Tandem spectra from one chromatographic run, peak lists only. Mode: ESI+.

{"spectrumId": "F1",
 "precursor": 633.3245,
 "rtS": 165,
 "mz": [70.013,83.997,86.049,101.027,120.041,148.026,181.068,208.081,209.066,233.142,234.145,242.128,245.092,246.096,261.139,262.143,278.169,355.149,356.138,373.161,389.208,390.211],
 "ab": [62,94,89,347,348,120,101,41,153,533,87,72,1000,115,295,51,44,251,76,69,296,74]}

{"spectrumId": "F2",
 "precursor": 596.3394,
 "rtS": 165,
 "mz": [70.014,86.049,127.048,155.048,156.051,169.102,175.077,183.120,197.101,212.078,226.131,240.148,250.134,254.129,268.146,272.142,273.145,297.175,325.172,329.168,330.172,493.310,521.305,539.317,596.340],
 "ab": [57,43,398,1000,93,169,53,85,136,51,147,71,93,268,91,492,75,49,144,425,89,84,105,41,435]}

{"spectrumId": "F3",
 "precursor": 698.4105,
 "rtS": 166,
 "mz": [70.014,143.082,171.081,183.120,185.137,199.082,211.118,212.123,213.135,215.115,217.093,218.097,244.071,244.109,268.146,294.165,312.176,313.180,318.151,327.187,359.110,381.239,383.219,482.293,483.296,510.290,528.299,529.302],
 "ab": [79,79,99,343,96,83,486,67,108,65,656,60,136,72,238,210,1000,164,437,69,87,69,151,236,67,80,475,162]}

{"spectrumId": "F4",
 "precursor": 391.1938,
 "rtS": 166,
 "mz": [70.013,86.049,110.029,120.041,121.045,127.048,133.024,136.039,155.048,156.045,183.119,217.109,228.148,229.132,233.105,252.087,252.114,253.073,270.101,271.103,279.125,309.141,317.654,318.156,337.209,365.208,372.213,377.218],
 "ab": [214,73,583,1000,89,173,58,61,412,141,156,66,48,77,44,69,84,120,641,62,49,48,241,68,143,84,51,103]}

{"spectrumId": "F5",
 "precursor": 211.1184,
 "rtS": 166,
 "mz": [70.013,71.993,86.049,98.015,110.029,114.051,119.020,127.048,137.033,138.091,139.095,153.033,154.040,155.047,155.121,166.091,183.121,194.089,211.118],
 "ab": [670,95,171,273,70,417,90,84,46,627,41,137,1000,100,214,67,290,59,745]}

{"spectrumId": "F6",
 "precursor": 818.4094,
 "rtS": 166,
 "mz": [120.042,171.046,188.076,189.058,242.128,244.107,285.176,290.133,313.173,318.129,319.132,336.142,415.222,428.205,431.219,446.195,457.223,502.262,506.221,507.226,517.236,559.278,575.283,602.327,630.323,631.328,816.430,818.407],
 "ab": [117,308,107,477,252,160,112,167,177,649,145,163,114,339,99,98,94,97,1000,231,227,82,88,263,529,164,82,394]}

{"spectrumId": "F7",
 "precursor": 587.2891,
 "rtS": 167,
 "mz": [70.014,72.030,86.049,116.030,136.039,143.083,155.048,171.082,226.096,233.106,234.109,249.107,261.103,262.107,268.146,329.168,372.168,372.669,444.699,453.706,480.215,497.243,502.234,502.734,503.234,585.328],
 "ab": [124,45,44,112,141,451,46,165,48,1000,143,40,308,51,47,112,237,101,48,46,71,63,430,242,92,44]}

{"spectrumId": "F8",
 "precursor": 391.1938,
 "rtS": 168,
 "mz": [70.014,86.049,110.030,120.041,121.045,127.048,129.064,133.023,136.038,143.082,155.048,156.044,183.120,217.109,228.148,229.131,240.148,252.089,252.116,253.072,270.100,271.102,317.654,318.156,337.209,365.207,377.219,383.193],
 "ab": [217,63,626,1000,88,181,49,76,74,48,401,150,126,69,46,89,71,80,88,118,658,64,247,73,165,73,115,57]}

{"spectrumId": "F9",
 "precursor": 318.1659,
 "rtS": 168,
 "mz": [83.996,84.033,86.049,110.030,118.025,120.040,129.064,130.027,132.044,144.046,146.025,159.059,170.030,188.042,189.045,205.072],
 "ab": [48,55,340,45,44,112,54,123,79,110,351,160,55,1000,100,85]}

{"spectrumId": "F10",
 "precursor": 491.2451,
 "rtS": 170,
 "mz": [70.013,72.030,86.049,102.011,120.041,136.039,166.054,181.067,183.120,201.097,209.066,211.118,229.095,233.106,263.119,264.122,279.116,279.152],
 "ab": [158,45,58,55,103,59,86,49,47,192,57,65,67,67,1000,181,41,59]}

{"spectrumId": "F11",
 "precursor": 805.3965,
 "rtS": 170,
 "mz": [203.095,231.093,245.106,323.157,331.147,428.207,429.209,575.282,805.397],
 "ab": [43,84,44,44,141,1000,219,109,88]}

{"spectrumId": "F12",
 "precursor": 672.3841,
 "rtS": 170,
 "mz": [70.014,116.029,120.041,127.049,136.039,155.048,169.102,185.074,217.108,239.128,240.129,244.106,245.106,256.156,263.119,274.135,296.155,302.134,313.185,417.207,512.295,529.323,540.292,546.322,556.284,557.319,575.329,672.385],
 "ab": [16,17,26,21,17,95,15,17,28,100,16,21,23,47,21,18,28,42,17,16,33,17,25,20,22,21,50,1000]}

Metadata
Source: Paenibacillus peoriae
Instrument: impact HD
Extract: methanol
Strain: DSM 8320
Medium: DSMZ medium 830
Setting: growth temperature 28 C
Study: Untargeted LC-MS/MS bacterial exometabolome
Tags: Natural products
